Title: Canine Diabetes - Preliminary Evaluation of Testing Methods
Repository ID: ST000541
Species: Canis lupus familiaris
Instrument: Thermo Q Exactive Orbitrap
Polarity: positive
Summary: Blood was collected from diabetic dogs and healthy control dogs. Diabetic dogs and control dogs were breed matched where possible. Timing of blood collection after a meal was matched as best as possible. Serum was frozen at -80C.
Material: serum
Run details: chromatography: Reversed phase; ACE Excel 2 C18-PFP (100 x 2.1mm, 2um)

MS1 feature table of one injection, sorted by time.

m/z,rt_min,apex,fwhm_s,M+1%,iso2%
108.0683,16.25,1.8e5,8,-,-
123.0791,16.25,1.7e5,19,-,-
174.0897,16.25,1.4e5,3,-,-
115.0502,16.25,9.9e4,54,-,-
167.0926,16.25,8.8e4,16,-,-
107.0602,16.25,8.3e4,36,-,-
96.0680,16.25,7.9e4,7,-,-
282.2782,16.27,3.7e5,6,21,-
92.0063,16.29,1.2e5,25,-,-
139.9876,16.30,7.3e5,205,-,-
99.0552,16.30,6.5e5,24,-,-
165.0906,16.30,2.9e5,17,-,-
115.0862,16.30,1.4e5,90,-,-
445.3668,16.30,9.1e4,8,-,-
111.0508,16.31,3.4e5,60,-,-
140.0816,16.31,3.2e5,53,-,-
112.0483,16.31,1.5e5,40,-,-
86.0793,16.31,1.1e5,10,-,-
108.0226,16.31,8.4e4,19,-,-
286.2282,16.33,1.7e5,3,-,-
91.0083,16.34,3.7e5,12,-,-
423.2496,16.34,1.9e5,9,27,45
431.3852,16.34,1.6e5,53,-,-
445.3337,16.34,1.2e5,24,-,-
81.5204,16.36,1.4e5,13,-,-
138.0659,16.38,1.0e5,26,-,-
427.2444,16.38,7.8e4,6,-,-
256.9151,16.40,2.0e5,46,-,-
420.7461,16.40,9.3e4,29,-,-
128.1180,16.41,5.2e5,17,-,-
126.1024,16.41,4.3e5,22,10,-
111.0912,16.41,3.2e5,115,-,-
128.0818,16.41,2.4e5,19,-,-
112.0865,16.41,2.0e5,25,-,-
153.1132,16.41,1.5e5,22,-,-
142.0974,16.41,1.3e5,23,-,-
129.0658,16.41,1.0e5,68,-,-
130.0972,16.41,8.8e4,15,-,-
87.0553,16.43,2.6e5,24,-,-
419.7471,16.43,2.1e5,36,43,-
101.0345,16.43,1.7e5,15,-,-
112.0502,16.43,1.4e5,23,-,-
156.0764,16.43,1.1e5,8,-,-
99.0916,16.43,1.1e5,14,-,-
70.9909,16.44,1.7e5,11,-,-
467.3155,16.46,1.1e5,24,-,-
91.0083,16.47,3.9e5,9,-,-
81.0447,16.48,4.6e5,39,-,-
678.4687,16.48,1.4e5,15,45,-
432.7545,16.48,1.2e5,29,49,-
94.0399,16.48,9.1e4,40,-,-
433.7585,16.54,8.6e4,9,-,-
258.9108,16.56,8.2e4,40,-,-
91.0084,16.57,3.7e5,18,-,-
100.0138,16.57,1.6e5,97,-,-
140.9954,16.59,3.1e5,141,-,-
149.0227,16.59,1.9e5,8,-,-
732.5509,16.59,1.4e5,99,-,-
413.2648,16.61,2.1e5,6,21,-
89.0081,16.62,3.6e5,8,-,-
285.6446,16.62,2.2e5,6,38,-
111.0532,16.62,2.0e5,6,-,-
114.5180,16.62,9.9e4,20,-,-
110.9894,16.63,3.3e5,24,-,-
111.9870,16.63,1.3e5,24,-,-
429.3716,16.65,2.2e5,47,-,-
70.9910,16.65,1.9e5,11,-,-
81.5204,16.65,1.6e5,12,-,-
119.0254,16.65,1.4e5,142,-,-
92.0062,16.65,1.0e5,7,-,-
431.7481,16.65,9.8e4,28,-,-
628.1935,16.67,8.2e5,4,55,43
633.1479,16.67,1.1e5,4,61,50
223.0627,16.67,8.2e4,4,-,-
89.5066,16.69,4.0e5,6,-,-
90.5043,16.70,4.0e5,141,-,-
92.0064,16.71,1.2e5,18,-,-
358.3668,16.73,4.4e5,7,24,-
721.5768,16.74,1.2e5,57,-,-
698.6063,16.74,9.4e4,39,-,-
226.1795,16.75,1.5e5,3,-,-
114.0912,16.75,9.7e4,105,-,-
228.1951,16.76,3.1e5,6,14,-
89.0080,16.76,3.1e5,8,-,-
114.5180,16.76,8.6e4,11,-,-
182.0221,16.78,1.6e5,28,-,-
828.5497,16.78,1.2e5,32,-,-
176.9525,16.78,7.9e4,64,-,-
89.5066,16.79,3.8e5,17,-,-
92.5031,16.79,2.9e5,18,-,-
215.9827,16.79,1.7e5,25,-,-
104.1067,16.79,1.3e5,21,-,-
131.4923,16.79,1.1e5,5,-,-
130.0347,16.79,9.7e4,5,-,-
730.5362,16.79,9.4e4,18,-,-
165.1131,16.80,5.0e5,116,-,-
81.5204,16.80,1.7e5,12,-,-
100.0756,16.80,8.5e4,26,-,-
91.0084,16.82,3.4e5,12,-,-
421.7634,16.82,2.2e5,43,-,-
